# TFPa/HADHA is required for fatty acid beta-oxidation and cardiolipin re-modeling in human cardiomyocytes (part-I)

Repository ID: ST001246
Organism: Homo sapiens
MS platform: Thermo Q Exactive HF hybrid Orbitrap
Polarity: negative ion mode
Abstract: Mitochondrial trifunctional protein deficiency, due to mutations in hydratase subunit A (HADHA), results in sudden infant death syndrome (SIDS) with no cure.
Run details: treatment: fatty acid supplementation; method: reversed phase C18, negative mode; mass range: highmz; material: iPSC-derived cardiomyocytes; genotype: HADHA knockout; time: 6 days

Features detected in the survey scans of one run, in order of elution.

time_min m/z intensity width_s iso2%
8.21 1628.940 2.0e5 5 30
8.21 1619.938 1.7e5 3 -
8.22 1409.951 3.4e5 4 53
8.25 1473.981 1.5e7 5 45
8.25 1496.965 3.9e6 5 -
8.27 1497.970 2.2e6 5 -
8.27 1517.943 1.9e5 5 77
8.27 1495.962 4.3e6 5 -
8.27 1577.968 4.5e5 5 66
8.27 1580.945 3.2e5 6 41
8.27 1571.951 2.3e5 4 -
8.27 1563.949 1.7e5 5 60
8.27 1659.973 1.6e5 3 -
8.27 1558.955 1.4e5 5 -
8.29 1435.966 1.1e6 4 45
8.29 1458.951 3.0e5 4 -
8.31 1457.947 3.2e5 4 -
8.31 1371.933 4.1e5 9 -
8.31 1373.940 1.6e5 8 -
8.35 1372.937 3.5e5 8 -
8.35 1524.996 2.0e5 8 -
8.38 1398.953 3.0e6 6 -
8.38 1521.979 9.4e5 6 46
8.38 1419.932 9.1e5 5 -
8.39 1578.971 2.2e5 4 -
8.39 1461.987 1.9e5 5 53
8.39 1397.949 3.5e6 6 -
8.39 1499.995 3.4e6 7 -
8.39 1503.010 5.3e5 8 -
8.39 1400.959 4.8e5 6 -
8.40 1473.975 8.3e6 9 -
8.40 1495.962 2.3e6 4 -
8.40 1502.004 1.6e6 6 -
8.40 1503.906 2.6e5 4 -
8.40 1577.969 2.4e5 4 -
8.40 1505.904 1.9e5 4 -
8.41 1467.926 1.7e5 4 -
8.41 1445.947 4.1e6 4 -
8.41 1527.942 3.9e5 3 -
8.41 1504.909 2.6e5 4 -
